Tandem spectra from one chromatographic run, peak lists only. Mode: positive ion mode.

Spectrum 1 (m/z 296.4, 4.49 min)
(296.4,100)
(250.4,27)
(165.3,18)
(149.2,16)
(296.5,14)
(208.3,12)
(238.3,11)
(192.3,10)
(191.3,9)
(74.1,8)
(105.2,5)
(132.2,5)
(178.3,4)
(254.4,4)
(190.3,4)
(160.2,4)
(107.2,4)
(127.2,1)

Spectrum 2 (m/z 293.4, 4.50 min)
(250.4,100)
(165.3,60)
(149.2,45)
(208.3,42)
(238.3,39)
(191.3,35)
(192.3,34)
(74.1,30)
(132.2,21)
(134.2,20)
(105.2,19)
(254.4,16)
(178.3,16)
(190.3,15)
(223.4,14)
(160.2,12)
(133.2,12)
(162.2,6)

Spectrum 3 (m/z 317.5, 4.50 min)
(102.2,100)
(317.5,95)
(103.2,45)
(317.5,24)
(124.2,17)
(317.5,16)
(123.2,16)
(81.2,8)
(62.1,6)
(115.2,5)
(317.4,4)
(84.2,4)
(82.2,4)
(128.2,3)
(317.5,3)
(285.4,3)
(265.4,2)

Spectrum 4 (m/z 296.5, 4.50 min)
(296.4,100)
(250.4,30)
(165.3,21)
(296.5,20)
(149.2,19)
(208.3,15)
(238.3,13)
(192.3,12)
(191.3,11)
(74.1,9)
(132.2,7)
(190.3,6)
(105.2,6)
(254.4,5)
(178.3,5)
(160.2,5)
(133.2,5)

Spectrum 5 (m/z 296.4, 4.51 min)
(296.4,100)
(250.4,28)
(296.5,17)
(165.3,15)
(149.2,14)
(208.3,12)
(192.3,11)
(238.3,11)
(74.1,8)
(191.3,8)
(132.2,5)
(254.4,5)
(296.5,4)
(160.2,4)
(105.2,4)
(178.3,4)
(190.3,4)
(139.2,1)
(127.2,1)

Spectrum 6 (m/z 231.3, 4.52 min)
(231.3,100)
(72.2,54)
(231.3,28)
(132.2,18)
(231.4,17)
(123.2,16)
(216.3,14)
(188.3,13)
(173.5,11)
(213.3,8)
(231.3,8)
(106.1,8)
(141.2,6)
(231.4,5)
(55.1,5)
(139.2,5)
(203.3,5)
(173.5,5)
(69.1,5)
(150.1,4)
(55.1,3)
(146.1,3)

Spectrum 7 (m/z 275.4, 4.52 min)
(72.2,100)
(132.2,88)
(84.1,50)
(243.4,31)
(198.3,19)
(144.2,19)
(258.4,18)
(275.4,18)
(275.4,18)
(86.2,18)
(215.3,12)
(275.4,6)
(162.2,6)
(170.3,5)
(116.2,4)
(275.4,4)
(275.3,2)

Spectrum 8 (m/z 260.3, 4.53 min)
(260.4,100)
(260.3,45)
(200.2,37)
(95.2,17)
(111.2,14)
(152.2,6)
(102.2,5)
(109.2,5)
(260.4,4)
(260.5,3)
(59.1,3)
(214.4,3)
(136.2,2)
(225.4,2)
(135.2,2)
(173.1,2)
(159.2,2)
(94.1,2)
(260.4,2)
(155.1,2)
(232.3,2)
(196.3,2)

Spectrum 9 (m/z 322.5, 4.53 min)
(322.5,100)
(322.5,65)
(322.6,22)
(322.4,8)
(230.4,6)
(276.4,5)
(305.5,5)
(304.5,5)
(305.4,4)
(291.4,3)
(276.4,3)
(272.4,3)
(217.3,3)
(304.4,3)
(304.4,2)
(263.4,2)
(241.3,2)

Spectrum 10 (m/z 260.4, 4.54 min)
(260.4,100)
(260.3,31)
(200.2,25)
(95.2,11)
(111.2,9)
(260.4,7)
(152.2,5)
(109.2,4)
(214.4,4)
(59.1,3)
(201.3,3)
(102.2,3)
(260.5,2)
(225.4,2)
(130.2,2)
(225.3,2)
(173.1,2)
(260.4,2)
(229.3,2)
(94.1,1)
(201.3,1)
(159.2,1)

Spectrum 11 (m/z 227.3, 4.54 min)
(227.4,100)
(167.2,26)
(84.2,21)
(85.2,12)
(181.3,9)
(209.3,8)
(107.2,8)
(163.2,7)
(139.2,6)
(121.2,6)
(111.2,5)
(135.2,5)
(93.2,4)
(173.5,3)
(107.2,3)
(227.3,3)
(85.1,2)
(139.2,2)
(135.2,2)
(227.1,2)
(151.2,1)
(217.9,1)

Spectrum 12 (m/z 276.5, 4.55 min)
(276.5,100)
(276.4,88)
(86.2,16)
(84.1,14)
(132.2,13)
(276.4,11)
(133.2,10)
(212.3,7)
(87.2,6)
(245.3,6)
(72.2,6)
(85.1,5)
(245.4,5)
(241.3,5)
(259.4,5)
(184.3,5)
(194.1,3)
(141.1,2)

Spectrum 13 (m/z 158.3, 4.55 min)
(158.3,100)
(158.3,80)
(81.2,24)
(95.2,20)
(55.1,15)
(60.1,13)
(140.2,13)
(158.3,11)
(71.2,9)
(59.1,8)
(98.2,7)
(158.2,6)
(146.8,4)
(67.1,4)
(143.2,4)
(84.1,3)
(146.9,3)
(65.3,3)
(146.9,3)
(148.8,2)
(93.9,2)
(138.1,2)

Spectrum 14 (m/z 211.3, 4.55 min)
(151.2,100)
(107.2,40)
(153.2,34)
(95.1,23)
(81.1,8)
(211.4,5)
(165.3,5)
(211.3,3)
(109.2,3)
(105.2,3)
(81.2,3)
(95.2,2)
(123.2,2)
(147.2,2)
(193.3,2)

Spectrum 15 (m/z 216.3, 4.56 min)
(199.3,100)
(216.3,92)
(135.2,84)
(163.2,83)
(181.3,79)
(156.2,35)
(216.4,34)
(153.2,29)
(93.2,27)
(216.3,26)
(85.1,25)
(121.2,25)
(97.2,19)
(107.2,15)
(142.2,11)
(173.5,10)
(143.2,8)
(200.8,3)
(118.1,3)

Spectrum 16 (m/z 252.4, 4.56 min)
(87.1,100)
(198.3,48)
(236.4,22)
(236.4,18)
(180.2,15)
(222.3,15)
(208.3,14)
(194.3,14)
(236.3,14)
(137.2,13)
(208.3,9)
(194.3,9)
(236.4,8)
(204.3,8)
(240.3,8)
(173.5,6)
(100.2,6)
(190.2,6)
(85.0,5)
(91.1,4)
(154.2,4)
(146.8,4)

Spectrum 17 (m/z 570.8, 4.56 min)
(188.3,100)
(124.2,75)
(570.8,24)
(173.5,20)
(83.1,16)
(173.5,16)
(380.6,16)
(174.3,15)
(189.3,14)
(156.3,13)
(570.8,10)
(125.2,10)
(489.6,9)
(536.7,8)
(517.7,7)
(98.2,6)
(535.7,6)
(535.7,5)
(127.2,5)
(142.2,5)
(275.4,5)
(212.1,5)

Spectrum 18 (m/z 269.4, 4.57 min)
(191.3,100)
(269.4,91)
(269.5,90)
(209.3,81)
(165.2,48)
(251.3,46)
(219.3,39)
(169.3,37)
(163.2,33)
(252.4,31)
(179.2,24)
(147.2,20)
(269.4,18)
(109.2,17)
(177.3,17)
(105.2,17)
(238.3,17)
(167.2,15)
(220.2,13)
(252.3,10)

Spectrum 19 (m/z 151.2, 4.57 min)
(81.1,100)
(151.2,75)
(105.2,23)
(123.2,17)
(109.2,13)
(79.1,11)
(67.1,10)
(151.3,10)
(151.2,9)
(81.2,9)
(95.1,8)
(95.2,8)
(128.1,7)
(91.1,7)
(98.6,7)
(151.3,7)
(103.2,7)
(123.2,7)
(87.1,7)
(55.1,6)
(89.1,6)
(124.2,5)

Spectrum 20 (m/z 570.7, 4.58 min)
(188.3,100)
(173.5,60)
(124.2,54)
(570.8,42)
(174.3,32)
(380.6,23)
(156.3,17)
(83.1,14)
(535.7,13)
(517.6,13)
(118.2,12)
(170.2,12)
(570.8,11)
(74.1,10)
(553.7,10)
(489.6,10)
(518.7,10)
(570.8,9)
(517.7,9)
(188.3,9)
(535.6,8)
(217.4,8)

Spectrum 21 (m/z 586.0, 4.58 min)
(102.2,100)
(129.2,59)
(202.3,50)
(86.2,33)
(173.5,32)
(256.4,27)
(84.2,22)
(569.7,20)
(146.8,19)
(285.5,17)
(146.8,17)
(203.3,16)
(103.2,15)
(126.2,15)
(284.5,15)
(184.3,14)
(160.3,13)
(533.7,13)
(457.3,13)
(568.8,13)
(193.2,12)
(163.3,12)

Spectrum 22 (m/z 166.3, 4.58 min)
(166.3,100)
(166.3,24)
(166.3,10)
(123.2,8)
(124.2,7)
(125.2,5)
(148.2,5)
(138.2,5)
(85.0,3)
(110.2,3)
(143.1,3)
(120.2,3)
(102.1,3)
(151.2,2)
(96.2,2)
(120.2,2)
(50.2,2)
(134.2,2)
(55.8,2)
(94.5,2)
(81.0,2)

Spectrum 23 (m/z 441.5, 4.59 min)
(441.5,100)
(283.4,36)
(285.4,20)
(313.4,8)
(284.4,4)
(299.4,4)
(271.4,3)
(226.3,3)
(286.4,3)
(441.6,3)
(223.3,3)
(314.5,2)
(267.4,2)
(253.4,2)
(241.4,2)
(258.4,2)
(297.4,2)
(441.7,2)
(407.5,1)
(426.4,1)
(441.7,1)

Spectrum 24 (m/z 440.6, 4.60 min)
(283.4,100)
(285.4,54)
(313.5,21)
(299.4,11)
(405.5,7)
(440.6,7)
(423.6,7)
(271.4,7)
(258.4,7)
(223.3,7)
(226.3,7)
(314.5,6)
(440.6,6)
(173.5,6)
(251.4,6)
(297.4,6)
(426.5,3)
(440.7,3)
(440.7,2)

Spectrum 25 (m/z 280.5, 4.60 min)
(280.5,100)
(212.3,17)
(280.4,13)
(217.3,8)
(235.3,6)
(280.4,6)
(180.3,6)
(248.3,4)
(280.4,4)
(127.2,3)
(220.4,3)
(262.4,3)
(181.3,3)
(280.4,2)
(248.4,2)
(262.4,2)
(262.4,2)
(249.4,2)
(173.5,2)
(199.2,2)
(220.3,1)
(240.3,1)

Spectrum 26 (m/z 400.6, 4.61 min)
(365.5,100)
(383.5,74)
(347.5,71)
(319.4,61)
(400.6,44)
(365.4,43)
(337.5,42)
(400.6,40)
(87.1,32)
(400.5,31)
(127.2,31)
(173.2,31)
(155.2,30)
(384.5,28)
(301.4,27)
(365.5,27)
(337.4,26)
(383.5,26)
(291.4,26)
(111.2,25)
(85.1,21)
(347.4,19)

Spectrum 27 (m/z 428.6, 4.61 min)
(393.5,100)
(411.5,57)
(375.5,53)
(365.5,43)
(347.5,40)
(428.6,34)
(393.5,30)
(329.4,30)
(375.5,28)
(428.6,25)
(394.5,21)
(410.6,21)
(301.4,21)
(333.4,20)
(411.6,19)
(319.4,17)
(393.5,15)
(411.5,10)
(127.2,10)
(169.2,10)

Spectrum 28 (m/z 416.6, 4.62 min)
(381.5,100)
(416.6,71)
(239.4,69)
(363.5,61)
(399.5,60)
(335.4,49)
(353.5,41)
(317.4,35)
(416.6,33)
(363.5,32)
(381.5,27)
(416.6,27)
(275.4,23)
(173.5,23)
(289.4,21)
(345.4,21)
(381.5,18)
(335.4,18)
(353.4,13)
(363.4,10)
(416.7,10)
(399.5,9)

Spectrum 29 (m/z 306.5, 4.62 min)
(306.5,100)
(306.5,53)
(306.4,25)
(274.4,14)
(275.4,11)
(288.4,10)
(206.3,7)
(256.4,6)
(88.2,6)
(228.4,6)
(96.2,5)
(127.2,5)
(288.4,4)
(262.4,4)
(247.4,3)
(260.4,3)
(243.4,3)

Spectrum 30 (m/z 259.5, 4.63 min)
(259.5,100)
(114.2,91)
(242.4,82)
(146.3,49)
(69.1,26)
(129.2,19)
(96.2,9)
(227.4,9)
(156.3,6)
(79.1,6)
(97.2,5)
(241.4,3)
(173.5,2)
(173.1,2)
(259.4,2)

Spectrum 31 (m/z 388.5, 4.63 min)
(388.6,100)
(388.6,80)
(353.5,67)
(335.4,42)
(371.5,36)
(307.4,33)
(353.4,33)
(317.4,24)
(289.4,22)
(325.5,22)
(325.4,21)
(293.4,21)
(173.5,21)
(335.4,19)
(388.5,19)
(354.5,17)
(261.4,17)
(275.4,16)

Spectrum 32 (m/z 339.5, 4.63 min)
(196.3,100)
(179.2,89)
(339.5,80)
(136.2,79)
(339.5,48)
(137.2,45)
(84.1,36)
(322.4,29)
(307.4,23)
(339.6,18)
(147.2,17)
(339.6,16)
(119.2,15)
(321.5,15)
(262.4,14)
(144.2,13)
(304.4,8)

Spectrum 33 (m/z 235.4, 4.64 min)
(203.3,100)
(235.4,36)
(175.3,11)
(188.3,9)
(146.2,8)
(235.3,8)
(217.3,6)
(160.3,3)
(235.4,2)

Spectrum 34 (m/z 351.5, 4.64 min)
(351.5,100)
(351.5,68)
(319.4,21)
(334.5,18)
(333.5,17)
(351.6,15)
(351.5,12)
(288.4,10)
(302.4,7)
(316.4,7)
(310.4,6)
(274.4,6)
(301.4,6)
(273.4,6)
(287.4,5)
(320.4,5)

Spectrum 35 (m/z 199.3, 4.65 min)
(93.2,100)
(135.2,84)
(121.2,66)
(163.2,57)
(199.3,57)
(79.1,45)
(149.2,38)
(107.2,31)
(91.1,31)
(117.2,29)
(74.2,28)
(85.1,23)
(153.2,23)
(181.3,22)
(107.2,19)
(55.1,17)
(199.4,14)
(139.2,12)
(115.1,11)
(139.2,8)
(56.0,5)
(101.1,3)

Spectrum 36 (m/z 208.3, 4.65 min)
(85.0,100)
(103.1,21)
(208.3,20)
(144.1,18)
(126.1,17)
(208.3,16)
(121.1,9)
(181.3,5)
(208.3,5)
(208.4,5)
(190.3,4)
(163.2,3)
(57.0,3)

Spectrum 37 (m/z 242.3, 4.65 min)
(242.4,100)
(242.4,100)
(182.3,62)
(242.3,35)
(168.2,34)
(100.2,26)
(242.4,23)
(224.4,19)
(224.3,18)
(156.3,17)
(160.1,16)
(242.4,15)
(164.2,15)
(124.2,13)
(136.2,12)
(132.1,12)
(140.2,11)
(138.3,11)
(116.1,9)
(146.8,7)
(178.2,4)
(146.9,4)

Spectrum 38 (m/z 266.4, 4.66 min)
(248.4,100)
(266.4,46)
(266.4,26)
(234.3,21)
(266.4,19)
(188.3,15)
(266.5,13)
(216.3,10)
(230.3,10)
(206.3,8)
(248.3,7)
(139.2,5)
(220.4,5)
(234.3,5)
(206.3,5)
(117.2,5)
(173.5,4)

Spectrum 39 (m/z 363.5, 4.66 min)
(363.5,100)
(363.6,67)
(331.5,23)
(363.6,18)
(363.5,17)
(173.5,15)
(345.5,14)
(346.5,13)
(323.4,7)
(346.4,7)
(345.5,7)
(303.4,7)
(285.4,7)
(347.5,6)
(70.1,6)
(286.4,6)

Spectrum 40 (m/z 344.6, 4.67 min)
(89.1,100)
(133.2,70)
(327.5,63)
(177.3,18)
(328.5,8)
(283.5,5)
(239.4,4)
(134.2,4)
(90.2,3)
(221.4,3)
(87.1,3)

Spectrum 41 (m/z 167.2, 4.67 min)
(85.0,100)
(103.1,22)
(167.2,11)
(121.1,10)
(79.1,8)
(107.2,8)
(121.2,8)
(93.2,7)
(57.0,7)
(125.2,6)
(167.3,6)
(167.3,5)
(167.3,5)
(57.1,5)
(91.1,5)
(95.1,4)
(126.1,4)
(167.2,4)
(149.2,4)
(109.2,4)
(139.2,4)
(144.1,3)

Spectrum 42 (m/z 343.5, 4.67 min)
(89.1,100)
(133.2,77)
(327.5,72)
(177.3,19)
(343.5,6)
(283.5,6)
(343.5,5)
(221.4,5)
(309.4,4)
(87.1,4)
(239.4,4)
(173.5,3)
(163.2,3)
(327.5,3)
(326.4,3)
(343.5,3)
(146.9,2)

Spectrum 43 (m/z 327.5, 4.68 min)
(89.1,100)
(133.2,59)
(327.5,15)
(177.3,13)
(327.5,6)
(327.4,4)
(87.1,4)
(275.4,3)
(283.5,3)
(310.4,3)
(311.5,3)
(134.2,2)
(90.2,2)
(239.4,2)
(327.6,2)
(221.4,2)

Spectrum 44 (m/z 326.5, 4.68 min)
(89.1,100)
(133.2,60)
(326.5,59)
(326.5,30)
(326.6,29)
(326.5,14)
(182.3,13)
(309.5,11)
(177.3,11)
(87.1,11)
(203.3,9)
(201.3,9)
(326.4,8)
(99.1,7)
(308.4,7)
(173.5,6)
(294.4,5)
(175.2,3)
(115.2,3)

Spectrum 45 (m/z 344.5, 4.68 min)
(89.1,100)
(133.2,71)
(327.5,68)
(177.3,19)
(283.5,4)
(239.4,4)
(221.4,4)
(87.1,3)
(344.6,2)
(344.5,2)

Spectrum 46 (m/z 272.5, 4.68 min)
(272.5,100)
(58.1,73)
(272.4,50)
(123.2,24)
(81.2,13)
(272.4,11)
(237.3,10)
(272.4,10)
(140.3,8)
(157.2,7)
(115.2,6)
(255.4,6)
(152.2,6)
(84.2,6)
(95.2,5)
(173.5,5)
(240.3,5)
(212.3,4)

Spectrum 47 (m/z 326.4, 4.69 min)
(326.5,100)
(326.5,63)
(326.6,42)
(89.1,39)
(133.2,27)
(326.4,18)
(87.1,16)
(309.4,15)
(326.5,15)
(175.3,14)
(203.3,12)
(308.4,12)
(308.5,12)
(201.3,12)
(259.3,11)
(99.1,10)
(245.3,10)
(182.3,10)
(155.2,9)
(167.2,6)
(185.2,5)
(115.2,5)

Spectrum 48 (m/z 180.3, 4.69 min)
(180.3,100)
(57.0,78)
(162.3,46)
(120.2,30)
(180.4,23)
(98.1,14)
(180.2,7)
(180.3,6)
(116.1,6)
(147.2,6)
(134.2,4)
(121.2,4)
(152.3,4)
(134.2,4)
(123.2,3)
(173.5,3)
(93.2,3)
(180.2,3)
(180.3,2)
(114.1,2)
(152.2,2)
(146.9,2)

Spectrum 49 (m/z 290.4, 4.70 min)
(99.1,100)
(290.4,35)
(290.5,19)
(231.3,6)
(290.5,6)
(71.1,3)
(158.3,2)

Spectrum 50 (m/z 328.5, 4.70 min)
(275.4,100)
(328.5,94)
(311.5,90)
(89.1,69)
(293.4,63)
(328.5,52)
(328.5,39)
(328.5,37)
(99.1,31)
(293.4,31)
(133.2,30)
(254.4,30)
(311.4,28)
(90.2,24)
(134.2,23)
(141.2,23)
(310.4,22)
(328.4,12)
(123.2,12)

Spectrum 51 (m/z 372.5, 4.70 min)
(339.4,100)
(311.4,51)
(321.4,48)
(293.4,48)
(357.5,45)
(339.5,42)
(247.3,37)
(321.5,25)
(303.4,24)
(325.4,24)
(229.3,21)
(233.3,21)
(261.3,21)
(275.4,20)
(275.4,20)
(189.3,19)
(146.9,11)
(339.4,11)

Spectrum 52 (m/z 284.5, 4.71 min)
(117.2,100)
(284.5,40)
(267.4,25)
(59.1,24)
(89.1,18)
(133.2,15)
(284.5,13)
(161.2,7)
(284.4,7)
(207.3,3)
(210.4,3)
(87.1,3)
(103.1,2)
(131.2,2)
(284.6,2)

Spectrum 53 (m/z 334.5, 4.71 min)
(334.5,100)
(334.5,34)
(334.6,9)
(334.5,8)
(303.4,6)
(275.4,5)
(317.5,4)
(317.4,4)
(173.5,4)
(230.4,4)
(162.3,3)
(271.4,3)
(289.4,2)
(293.4,2)
(70.1,2)
(281.4,2)

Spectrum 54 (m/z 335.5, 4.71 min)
(335.5,100)
(335.5,35)
(335.5,14)
(303.4,12)
(317.5,8)
(271.4,6)
(277.2,6)
(318.4,5)
(275.4,5)
(318.4,3)
(335.6,3)
(249.3,3)
(304.4,3)
(177.3,3)
(195.3,3)
(258.4,2)
(275.4,2)
(198.2,2)

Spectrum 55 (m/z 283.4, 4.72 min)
(117.2,100)
(283.4,47)
(59.1,30)
(267.4,25)
(89.1,24)
(133.2,18)
(173.5,10)
(283.4,10)
(135.2,10)
(283.5,9)
(266.4,9)
(163.2,8)
(224.3,8)
(107.2,7)
(95.2,7)
(283.5,7)
(103.1,5)
(123.2,5)

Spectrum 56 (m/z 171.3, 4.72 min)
(153.2,100)
(107.2,55)
(125.2,49)
(93.2,39)
(135.2,23)
(111.2,22)
(81.2,19)
(171.3,16)
(95.1,11)
(72.1,10)
(89.2,8)
(91.1,7)
(111.2,6)
(171.3,6)
(83.2,6)
(55.1,5)
(55.1,3)
(139.2,3)
(97.1,2)

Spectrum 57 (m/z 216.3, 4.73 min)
(199.3,100)
(135.2,52)
(163.2,39)
(93.2,35)
(153.2,14)
(181.3,12)
(117.2,12)
(91.1,11)
(107.2,6)
(107.2,5)
(79.1,5)
(145.2,4)
(121.2,4)
(85.1,3)
(216.3,2)
(173.5,2)
(110.2,2)

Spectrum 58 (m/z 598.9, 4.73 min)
(184.3,100)
(142.2,25)
(173.5,15)
(124.2,15)
(125.2,14)
(185.3,10)
(598.8,8)
(216.3,8)
(110.2,5)
(545.7,3)
(257.4,3)
(581.8,3)
(166.3,3)
(499.7,3)
(152.2,3)
(563.7,2)
(116.2,2)
(86.2,2)
(546.7,2)
(97.3,2)

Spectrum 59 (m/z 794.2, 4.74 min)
(173.5,100)
(187.3,64)
(794.2,41)
(330.5,35)
(142.2,33)
(576.9,28)
(290.5,20)
(335.5,14)
(301.4,13)
(345.3,12)
(274.7,12)
(697.7,11)
(272.7,11)
(116.2,11)
(151.8,10)
(130.7,9)
(133.1,8)
(119.7,8)
(96.1,6)
(87.7,5)
(90.1,5)

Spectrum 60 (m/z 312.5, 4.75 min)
(312.5,100)
(266.4,76)
(312.5,50)
(312.5,43)
(161.3,20)
(173.5,20)
(248.4,18)
(220.4,15)
(95.2,15)
(74.1,14)
(193.3,14)
(294.4,13)
(80.1,12)
(191.3,10)
(152.2,10)
(202.3,10)
(203.3,10)
(277.3,8)
(225.3,4)

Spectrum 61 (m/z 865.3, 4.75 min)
(187.3,100)
(173.5,94)
(173.5,41)
(330.5,39)
(142.2,36)
(544.8,25)
(361.6,22)
(253.4,20)
(138.2,20)
(763.1,18)
(331.5,16)
(649.0,16)
(545.8,16)
(473.7,14)
(144.2,14)
(188.3,13)
(642.2,12)
(344.1,12)
(815.2,12)
(606.8,11)
(229.3,11)
(181.8,11)

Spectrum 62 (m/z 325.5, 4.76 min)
(325.5,100)
(251.4,32)
(266.4,23)
(310.5,17)
(325.5,4)
(325.5,3)
(295.4,3)
(171.3,3)
(308.4,2)
(252.4,2)
(267.4,2)
(293.4,2)
(234.3,2)
(197.3,2)
(311.5,1)
(263.4,1)

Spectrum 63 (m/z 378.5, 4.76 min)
(280.5,100)
(378.6,41)
(378.6,41)
(378.5,34)
(281.5,15)
(250.3,11)
(232.3,10)
(361.5,7)
(112.2,6)
(378.5,5)
(347.5,4)
(337.5,3)
(185.3,3)
(333.5,3)
(152.3,3)
(360.5,3)
(378.5,2)

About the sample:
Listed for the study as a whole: Synechococcus, environmental samples
Instrument: Orbitrap ID-X
Preparation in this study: Solid-phase extraction (PPL) of marine DOM and algal extracts; LC-MS/MS on Orbitrap ID-X, positive mode, data-dependent MS2.
Method: Orbitrap ID-X, positive mode, MS2
Extract: PPL solid-phase extraction
Title: DOM Interlab-LCMS 2021 - lab13
Tags: DOM, Interlab study
